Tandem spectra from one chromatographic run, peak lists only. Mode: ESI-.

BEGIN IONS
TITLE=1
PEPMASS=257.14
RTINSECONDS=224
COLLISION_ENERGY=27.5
239.10 100
195.09 47
240.22 12
196.21 6
END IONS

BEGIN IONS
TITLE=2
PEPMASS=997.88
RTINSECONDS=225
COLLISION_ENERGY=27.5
774.14 100
745.71 37
775.06 18
988.76 17
773.26 12
765.11 12
822.73 11
831.77 10
719.28 9
897.70 7
709.95 7
746.55 6
765.95 6
710.67 5
720.32 5
739.10 4
979.32 3
966.78 3
960.43 3
738.44 3
980.08 3
END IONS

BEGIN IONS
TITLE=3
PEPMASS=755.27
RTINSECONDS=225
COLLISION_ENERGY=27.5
739.86 100
744.15 12
735.46 7
END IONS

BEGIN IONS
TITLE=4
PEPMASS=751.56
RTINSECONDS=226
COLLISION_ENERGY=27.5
718.04 100
736.38 40
706.81 36
735.70 33
696.16 29
713.40 14
674.12 12
735.06 11
516.77 10
707.46 10
702.81 8
731.16 7
709.19 6
697.01 6
708.32 6
740.59 5
739.69 4
732.03 4
517.49 4
506.90 3
719.21 3
714.25 3
END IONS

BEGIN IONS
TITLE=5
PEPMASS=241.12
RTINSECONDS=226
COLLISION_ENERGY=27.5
198.01 100
199.01 14
240.98 5
197.06 4
224.81 3
END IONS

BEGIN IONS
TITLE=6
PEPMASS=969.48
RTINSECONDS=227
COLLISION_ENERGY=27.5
774.61 100
773.77 96
745.70 81
710.05 43
746.63 29
736.83 20
869.21 16
765.58 13
951.44 12
938.08 11
831.73 11
720.42 10
832.56 9
876.91 9
764.81 9
939.00 8
959.97 8
648.32 8
822.51 8
719.19 7
870.19 7
739.46 7
932.06 7
960.64 7
948.99 7
804.39 6
775.63 6
711.09 6
756.65 6
894.36 5
857.95 5
905.29 5
952.20 4
828.15 4
649.27 4
718.00 4
END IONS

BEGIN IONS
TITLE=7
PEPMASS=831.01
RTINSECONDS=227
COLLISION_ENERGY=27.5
797.39 100
815.36 67
786.69 38
786.07 32
819.46 9
775.57 7
816.30 7
792.43 5
820.14 5
766.65 5
810.90 4
END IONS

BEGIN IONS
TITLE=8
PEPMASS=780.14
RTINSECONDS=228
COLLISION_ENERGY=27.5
764.51 100
735.40 28
746.38 26
765.33 14
768.86 12
736.18 10
769.55 6
741.85 6
753.13 6
731.24 5
747.15 4
516.67 4
708.49 4
753.81 4
766.88 3
END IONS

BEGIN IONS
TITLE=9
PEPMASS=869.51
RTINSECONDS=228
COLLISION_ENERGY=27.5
738.44 100
739.45 37
618.43 5
694.46 4
659.53 4
522.40 3
END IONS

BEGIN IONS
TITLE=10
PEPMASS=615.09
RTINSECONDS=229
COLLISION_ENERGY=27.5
581.63 100
599.43 44
603.71 11
570.69 9
601.34 9
582.47 8
423.49 7
577.02 6
594.62 6
487.30 4
END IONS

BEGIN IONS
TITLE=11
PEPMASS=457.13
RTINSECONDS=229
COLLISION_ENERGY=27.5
345.14 100
377.15 93
375.18 60
343.12 23
378.08 22
346.19 22
313.11 21
376.44 20
311.09 7
314.21 5
END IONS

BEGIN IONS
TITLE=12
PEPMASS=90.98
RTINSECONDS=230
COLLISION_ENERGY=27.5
90.91 100
70.90 5
58.97 5
89.02 4
END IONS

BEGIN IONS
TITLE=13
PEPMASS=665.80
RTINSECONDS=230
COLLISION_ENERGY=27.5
632.48 100
627.97 10
652.16 8
487.48 5
END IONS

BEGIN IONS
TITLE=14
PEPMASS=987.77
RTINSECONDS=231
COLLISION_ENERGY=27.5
792.75 100
764.20 95
765.06 29
876.11 26
728.65 24
793.74 22
791.67 18
887.83 17
756.99 13
841.21 11
756.30 11
965.74 11
850.38 10
784.25 10
910.30 9
757.61 9
970.12 7
894.92 7
969.36 6
956.67 6
923.24 5
851.08 4
859.17 4
966.77 4
755.34 4
970.88 4
783.33 3
877.03 3
978.69 3
782.30 3
END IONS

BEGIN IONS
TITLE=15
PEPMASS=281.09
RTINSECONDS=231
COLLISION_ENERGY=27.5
223.97 100
225.08 9
219.05 8
263.16 7
237.12 4
179.10 3
END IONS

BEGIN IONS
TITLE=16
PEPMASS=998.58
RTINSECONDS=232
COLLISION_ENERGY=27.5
804.10 100
775.08 90
803.35 74
977.88 56
861.26 46
887.09 38
802.63 31
739.71 25
862.06 23
887.79 22
778.32 16
768.25 16
976.02 15
776.15 15
870.51 14
792.35 13
968.80 12
794.82 11
865.00 10
981.24 9
898.83 9
967.47 7
679.32 7
683.91 7
875.87 6
980.21 6
899.55 6
953.40 6
974.96 6
766.60 6
988.02 5
888.58 5
719.67 5
989.97 5
349.23 5
780.73 5
END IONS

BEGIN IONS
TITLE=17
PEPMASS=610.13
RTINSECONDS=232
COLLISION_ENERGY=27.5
596.73 100
597.63 59
600.24 52
593.97 49
594.99 36
591.38 20
599.08 19
587.79 18
590.30 11
593.36 11
592.10 6
317.29 5
493.27 4
560.66 4
580.55 3
582.53 3
423.43 3
END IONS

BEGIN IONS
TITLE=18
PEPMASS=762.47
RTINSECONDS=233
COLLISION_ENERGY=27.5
747.12 100
744.02 54
739.58 47
751.27 22
742.50 20
750.27 19
736.37 13
734.96 11
746.31 6
END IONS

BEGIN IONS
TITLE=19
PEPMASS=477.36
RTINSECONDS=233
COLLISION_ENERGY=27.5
391.39 100
415.39 66
459.28 52
392.42 22
416.41 20
460.28 12
233.10 4
433.32 4
313.97 3
END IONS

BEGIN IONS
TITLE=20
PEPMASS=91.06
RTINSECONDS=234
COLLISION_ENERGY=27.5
91.02 100
70.98 7
58.97 6
88.96 5
END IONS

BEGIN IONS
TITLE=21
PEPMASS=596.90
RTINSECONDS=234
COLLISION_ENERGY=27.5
585.85 100
584.84 22
578.21 17
581.47 14
578.91 14
423.52 10
573.95 8
580.33 7
577.15 7
563.43 4
586.73 4
555.75 3
END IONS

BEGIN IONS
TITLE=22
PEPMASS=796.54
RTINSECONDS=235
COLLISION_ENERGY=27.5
780.14 100
786.41 99
781.67 64
785.75 58
765.32 51
775.42 42
771.51 35
781.01 34
755.71 30
766.02 29
759.53 28
776.35 26
784.09 26
727.09 21
717.07 21
751.90 19
756.54 18
769.93 17
773.90 14
769.27 12
772.34 12
755.10 10
745.90 10
721.06 8
735.90 8
741.49 7
761.15 7
717.89 6
736.90 6
754.26 5
762.01 4
731.27 4
762.92 4
760.45 4
742.21 3
768.59 3
END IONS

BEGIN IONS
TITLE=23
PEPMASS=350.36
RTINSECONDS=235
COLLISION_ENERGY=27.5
231.12 100
332.21 34
221.16 25
288.23 16
306.25 15
333.26 15
232.13 13
275.14 13
331.11 11
305.42 10
307.24 6
289.25 6
127.99 5
304.63 3
222.24 3
204.40 3
END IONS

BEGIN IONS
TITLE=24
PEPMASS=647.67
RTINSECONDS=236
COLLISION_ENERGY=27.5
635.65 100
614.44 31
630.96 23
627.95 12
628.87 11
634.62 8
593.09 6
607.22 5
592.49 5
626.97 5
585.30 5
602.12 5
632.82 5
609.76 4
606.57 4
589.65 3
603.15 3
532.10 3
END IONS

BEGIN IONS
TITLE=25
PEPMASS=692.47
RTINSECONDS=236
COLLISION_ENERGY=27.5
468.35 100
337.22 51
674.21 40
469.38 22
675.35 11
450.28 7
338.32 6
546.10 6
319.06 6
223.10 5
676.32 4
669.03 3
END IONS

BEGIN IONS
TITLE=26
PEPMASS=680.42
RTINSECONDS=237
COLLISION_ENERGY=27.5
669.31 100
661.80 10
END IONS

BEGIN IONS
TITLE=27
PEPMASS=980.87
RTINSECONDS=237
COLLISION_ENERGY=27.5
785.72 100
757.22 87
721.58 25
786.55 20
750.23 18
880.75 17
843.21 13
784.69 13
776.68 12
758.22 12
881.55 9
742.50 8
834.22 8
962.55 7
971.74 7
963.47 5
743.47 5
949.91 5
916.30 4
775.80 4
747.98 3
903.31 3
END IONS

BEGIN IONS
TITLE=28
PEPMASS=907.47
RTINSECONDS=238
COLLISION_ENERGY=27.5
891.12 100
897.07 100
892.32 71
882.58 31
887.36 26
895.16 22
886.26 19
893.19 18
885.25 16
897.93 15
876.50 13
880.48 10
349.29 9
883.73 9
881.47 7
877.22 7
797.61 6
871.08 5
804.01 4
698.81 4
888.88 4
888.14 4
896.08 4
804.88 3
875.28 3
870.17 3
789.35 3
807.69 3
END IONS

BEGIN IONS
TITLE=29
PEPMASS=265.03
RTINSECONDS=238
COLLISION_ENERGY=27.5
109.03 100
178.01 11
179.10 11
246.12 10
110.01 9
93.09 8
170.87 8
220.79 7
193.13 6
207.18 4
247.07 4
END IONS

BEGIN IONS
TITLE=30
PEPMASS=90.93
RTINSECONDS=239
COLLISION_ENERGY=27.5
90.97 100
70.99 6
59.00 4
88.98 2
END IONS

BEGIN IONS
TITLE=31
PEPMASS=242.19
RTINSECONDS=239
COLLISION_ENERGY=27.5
225.12 100
181.12 51
226.19 9
182.15 6
END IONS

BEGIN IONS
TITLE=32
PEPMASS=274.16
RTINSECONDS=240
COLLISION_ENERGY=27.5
230.17 100
231.08 12
200.03 9
END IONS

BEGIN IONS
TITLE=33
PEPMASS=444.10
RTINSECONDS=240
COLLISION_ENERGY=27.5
400.23 100
426.24 83
315.24 42
314.32 41
427.28 19
401.35 17
382.36 16
128.06 13
225.04 10
146.11 10
181.03 9
383.30 7
356.41 6
316.29 5
304.01 5
194.08 4
415.40 4
338.33 3
369.29 3
END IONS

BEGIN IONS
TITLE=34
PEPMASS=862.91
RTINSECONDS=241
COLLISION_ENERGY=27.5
818.41 100
850.94 46
844.82 27
487.34 22
766.28 22
788.16 17
839.61 13
841.01 11
767.27 11
808.57 9
846.10 7
803.46 7
812.63 6
835.83 6
847.03 5
842.15 5
788.95 5
775.57 5
429.89 5
838.51 4
819.28 3
836.74 3
472.84 3
END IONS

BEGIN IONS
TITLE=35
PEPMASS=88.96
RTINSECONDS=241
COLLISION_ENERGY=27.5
88.93 100
88.09 8
END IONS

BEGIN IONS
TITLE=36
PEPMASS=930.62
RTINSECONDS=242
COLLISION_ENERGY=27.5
885.92 100
886.83 97
912.43 61
487.29 50
918.43 45
890.18 35
914.84 33
889.47 29
908.10 26
908.89 20
880.47 19
843.49 18
879.82 18
914.04 16
913.16 16
876.85 14
919.30 11
875.94 11
472.37 10
837.66 10
891.05 9
906.76 9
910.04 8
870.74 8
496.48 7
891.83 7
897.97 6
716.54 6
916.05 6
881.45 5
893.79 5
481.43 5
779.17 5
903.40 4
898.98 4
874.30 4
END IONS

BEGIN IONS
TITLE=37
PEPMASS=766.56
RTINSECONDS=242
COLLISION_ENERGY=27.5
756.44 100
751.69 84
741.74 66
735.77 64
725.70 56
750.34 40
745.47 30
746.35 27
752.65 21
697.40 18
736.44 16
707.42 16
687.51 13
729.57 12
722.14 11
744.34 11
742.73 10
731.39 9
754.32 8
730.37 8
747.59 7
749.16 6
712.42 3
647.04 3
END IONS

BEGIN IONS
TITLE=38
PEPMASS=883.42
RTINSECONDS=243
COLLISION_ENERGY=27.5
752.45 100
753.43 36
632.35 6
673.44 4
536.43 3
END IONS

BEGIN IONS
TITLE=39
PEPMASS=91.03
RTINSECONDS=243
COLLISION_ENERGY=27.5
90.93 100
70.97 7
58.97 6
88.91 4
END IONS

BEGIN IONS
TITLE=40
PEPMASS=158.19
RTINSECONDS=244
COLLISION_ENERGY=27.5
158.30 100
113.06 1
124.87 1
84.92 1
END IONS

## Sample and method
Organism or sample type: Rattus norvegicus
MS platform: Thermo Q Exactive Orbitrap
Method: negative mode, reversed phase C18-PFP
Material: brain tissue
This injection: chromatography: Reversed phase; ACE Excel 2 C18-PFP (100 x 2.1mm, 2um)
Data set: Cocaine administration and withdrawal
Accession: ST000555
